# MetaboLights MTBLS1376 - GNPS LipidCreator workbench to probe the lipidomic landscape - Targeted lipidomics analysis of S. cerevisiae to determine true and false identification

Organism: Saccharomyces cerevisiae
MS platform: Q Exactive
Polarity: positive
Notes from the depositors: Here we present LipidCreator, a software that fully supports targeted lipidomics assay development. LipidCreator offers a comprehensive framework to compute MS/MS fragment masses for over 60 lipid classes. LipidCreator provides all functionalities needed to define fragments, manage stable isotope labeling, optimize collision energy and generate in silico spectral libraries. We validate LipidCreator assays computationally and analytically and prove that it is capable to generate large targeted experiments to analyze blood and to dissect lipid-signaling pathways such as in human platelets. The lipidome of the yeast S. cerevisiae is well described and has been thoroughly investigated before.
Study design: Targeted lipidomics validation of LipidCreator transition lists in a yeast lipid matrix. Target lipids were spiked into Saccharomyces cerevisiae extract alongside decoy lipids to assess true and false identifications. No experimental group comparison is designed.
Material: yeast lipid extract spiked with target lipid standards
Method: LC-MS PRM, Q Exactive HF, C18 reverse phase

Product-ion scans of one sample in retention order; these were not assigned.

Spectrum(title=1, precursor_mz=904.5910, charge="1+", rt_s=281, mzs=[512.7794, 211.9370, 211.9501, 414.8032, 218.9427, 410.9934, 157.0497, 869.3578, 135.8906, 146.0072, 63.0951], intensities=[100, 80, 70, 31, 12, 6, 6, 6, 6, 6, 5])

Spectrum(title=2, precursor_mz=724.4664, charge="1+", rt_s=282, mzs=[184.0733, 690.4697, 563.3565, 712.9834, 675.4485, 711.3721, 695.8407, 542.8118, 332.8881, 617.1316, 322.9417, 192.0127, 76.9837, 336.9255, 123.0751, 146.9835, 129.0192, 76.9059], intensities=[100, 31, 15, 15, 7, 5, 4, 4, 4, 4, 4, 4, 4, 4, 4, 4, 4, 3])

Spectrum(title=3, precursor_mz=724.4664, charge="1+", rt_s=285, mzs=[184.0733, 690.4690, 563.3584, 713.2144, 647.4483, 510.6049, 546.4767, 459.5625, 174.9758, 65.0452, 61.9892, 53.9005, 62.9432], intensities=[100, 25, 7, 4, 4, 4, 4, 4, 4, 3, 3, 3, 3])

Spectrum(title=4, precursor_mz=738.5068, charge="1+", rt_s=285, mzs=[211.9464, 211.9338, 358.4125, 186.8268, 498.7194], intensities=[100, 26, 5, 5, 4])

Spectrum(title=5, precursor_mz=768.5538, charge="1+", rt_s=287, mzs=[211.9421, 376.8484, 474.8250, 394.8595, 516.0959, 68.0123, 168.1091, 203.9946, 56.0436], intensities=[100, 42, 30, 6, 4, 4, 4, 4, 3])

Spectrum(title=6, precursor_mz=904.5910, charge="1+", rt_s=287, mzs=[512.7794, 414.8024, 712.5458, 281.0956, 218.9433, 669.0208, 65.0681, 148.8116, 670.4344, 149.1284, 76.9562, 177.1647, 95.0232], intensities=[100, 34, 18, 6, 6, 6, 5, 5, 5, 5, 5, 5, 4])

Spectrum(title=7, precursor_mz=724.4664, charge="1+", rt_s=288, mzs=[184.0733, 690.4705, 712.9254, 668.8678, 690.2158, 275.9394, 51.0402], intensities=[100, 33, 11, 8, 7, 7, 5])

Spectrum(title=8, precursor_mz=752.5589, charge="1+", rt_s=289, mzs=[262.9068, 360.8836, 211.9412, 458.7669, 556.7416, 446.5135, 75.9629, 716.1685, 654.5277, 235.1627, 230.2320, 87.9498], intensities=[100, 89, 69, 6, 4, 3, 3, 3, 3, 3, 2, 2])

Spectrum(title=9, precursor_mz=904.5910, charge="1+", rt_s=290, mzs=[512.7795, 414.8029, 712.5965, 218.9429, 85.8661, 801.0464, 478.6628, 77.0219, 612.4656, 316.8090, 212.9894, 223.8291], intensities=[100, 28, 21, 8, 6, 6, 6, 6, 6, 5, 5, 5])

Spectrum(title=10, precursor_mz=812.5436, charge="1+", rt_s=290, mzs=[211.9425, 518.7886, 591.3969, 414.3247, 504.1147, 186.7787, 110.9868, 656.1763, 586.5913, 654.9839, 631.7482], intensities=[100, 22, 4, 4, 4, 4, 4, 3, 3, 3, 3])

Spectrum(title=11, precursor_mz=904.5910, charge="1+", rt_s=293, mzs=[512.7797, 414.8030, 712.6039, 547.9187, 498.0841, 218.0175, 231.9558, 87.1125, 379.3286], intensities=[100, 41, 24, 7, 7, 7, 7, 6, 6])

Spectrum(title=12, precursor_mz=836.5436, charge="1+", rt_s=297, mzs=[211.9467, 211.9338, 337.9808, 289.8897, 503.8528, 170.9884, 587.4412, 715.1413, 322.7733], intensities=[100, 43, 6, 5, 5, 5, 5, 5, 5])

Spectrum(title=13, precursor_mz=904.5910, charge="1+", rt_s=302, mzs=[512.7792, 414.8023, 712.7325, 218.9431, 566.1497, 877.5106, 384.7006, 787.0210, 444.0158, 191.9047, 242.7777], intensities=[100, 42, 26, 10, 8, 7, 7, 7, 7, 7, 6])

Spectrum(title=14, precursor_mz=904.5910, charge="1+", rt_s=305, mzs=[211.9429, 512.7809, 414.8030, 233.2844, 451.7162, 563.7178, 63.0103, 762.8232, 150.0311, 566.7545, 222.8115], intensities=[100, 62, 19, 4, 4, 4, 4, 4, 3, 3, 3])

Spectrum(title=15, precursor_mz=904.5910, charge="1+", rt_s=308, mzs=[512.7789, 414.8012, 712.8123, 65.0253, 77.0666, 552.7825, 558.8239, 65.0131, 610.7510, 739.5255, 403.8280, 606.7294], intensities=[100, 38, 12, 6, 6, 6, 6, 6, 6, 5, 5, 5])

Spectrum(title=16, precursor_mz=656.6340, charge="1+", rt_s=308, mzs=[211.9354, 211.9484, 360.8825, 362.8869, 50.9246, 572.6690], intensities=[100, 52, 7, 7, 6, 6])

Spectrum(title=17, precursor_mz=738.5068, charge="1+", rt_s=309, mzs=[211.9485, 211.9354, 175.8181, 170.0750, 63.0101, 657.7675, 128.1024, 597.9702, 589.9944, 252.9910, 56.0168, 77.9055, 63.0573], intensities=[100, 83, 7, 7, 6, 6, 6, 6, 6, 6, 6, 6, 5])

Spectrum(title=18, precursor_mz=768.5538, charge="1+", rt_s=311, mzs=[211.9437, 376.8480, 474.8259, 211.9311, 394.8609, 219.2476, 314.1602, 497.8353, 577.9421, 641.3785, 63.0018, 305.1784, 65.0333], intensities=[100, 49, 34, 17, 7, 4, 4, 4, 4, 4, 4, 4, 4])

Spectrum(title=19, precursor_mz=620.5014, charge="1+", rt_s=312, mzs=[211.9361, 211.9489, 184.0735, 234.7569, 298.8045, 323.3117, 607.9337, 144.0881, 53.9732], intensities=[100, 67, 22, 7, 7, 6, 6, 6, 6])

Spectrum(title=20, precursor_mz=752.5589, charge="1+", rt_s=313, mzs=[262.9070, 211.9404, 360.8837, 556.7430, 458.7652, 636.1379, 268.0836, 354.3188, 124.9829, 318.3820, 621.7999, 447.7418, 55.9844], intensities=[100, 78, 68, 5, 3, 3, 3, 3, 3, 3, 3, 3, 2])

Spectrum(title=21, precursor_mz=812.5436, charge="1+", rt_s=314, mzs=[211.9395, 518.7879, 277.1823, 234.0282, 183.8414, 769.7685, 63.0847, 82.8687, 697.6270, 174.1732, 174.1869, 68.0004], intensities=[100, 26, 5, 5, 5, 4, 4, 4, 4, 4, 4, 3])

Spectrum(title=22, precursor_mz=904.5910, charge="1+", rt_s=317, mzs=[512.7803, 414.8032, 712.5568, 712.6215, 815.6820, 64.9267, 311.6771, 114.0272, 73.9592], intensities=[100, 34, 12, 10, 9, 7, 6, 6, 6])

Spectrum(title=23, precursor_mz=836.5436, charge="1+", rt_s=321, mzs=[211.9361, 211.9491, 77.8914, 554.1580, 830.1898, 410.2836, 481.9985, 77.0977, 85.1111, 533.7495, 147.8608], intensities=[100, 43, 7, 6, 6, 6, 5, 5, 5, 5, 5])

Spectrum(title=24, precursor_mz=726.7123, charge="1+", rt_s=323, mzs=[211.9469, 211.9340, 209.2457, 69.9465, 454.8435, 585.2682, 495.0202, 63.0193, 256.2230, 63.0373, 63.0169, 56.0846], intensities=[100, 59, 7, 7, 6, 6, 6, 6, 6, 6, 6, 5])

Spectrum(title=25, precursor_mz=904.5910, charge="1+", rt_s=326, mzs=[512.7792, 414.8031, 712.7227, 218.9430, 563.1613, 790.9941, 557.8465, 64.9879, 414.7755, 65.0620, 281.0891, 706.7562, 65.0479, 64.9142], intensities=[100, 39, 26, 9, 6, 6, 6, 6, 6, 6, 6, 6, 5, 5])

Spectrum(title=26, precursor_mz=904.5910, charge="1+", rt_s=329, mzs=[211.9429, 512.7803, 414.8017, 211.9304, 610.7484, 811.1771, 163.8777, 307.7150], intensities=[100, 83, 29, 26, 5, 5, 4, 4])

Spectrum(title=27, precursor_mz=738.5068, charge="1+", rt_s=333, mzs=[211.9431, 211.9302, 184.0733, 241.8271, 317.0754, 321.1761, 707.0872, 643.7042, 159.1268, 63.0584, 90.1167], intensities=[100, 42, 31, 6, 6, 6, 5, 5, 5, 5, 5])

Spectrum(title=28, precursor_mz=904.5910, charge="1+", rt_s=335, mzs=[512.7802, 414.8028, 712.5262, 759.1747, 356.3658, 112.1372, 65.0235, 478.9506, 128.8426, 372.7096], intensities=[100, 58, 15, 7, 7, 7, 6, 6, 6, 6])

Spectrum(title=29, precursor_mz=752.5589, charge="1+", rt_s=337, mzs=[262.9069, 211.9396, 360.8840, 458.7664, 556.7422, 62.8863, 453.8030, 299.0526, 63.0498, 546.6971, 161.9846, 461.3926], intensities=[100, 71, 66, 10, 6, 3, 3, 3, 3, 3, 2, 2])

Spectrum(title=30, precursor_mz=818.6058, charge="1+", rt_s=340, mzs=[524.8069, 506.7970, 712.7051, 234.2125, 712.6457, 648.4225, 62.9914, 336.2244, 648.4817, 161.0060, 317.2570, 64.9942, 356.8095], intensities=[100, 19, 16, 7, 7, 6, 6, 6, 6, 5, 5, 5, 5])
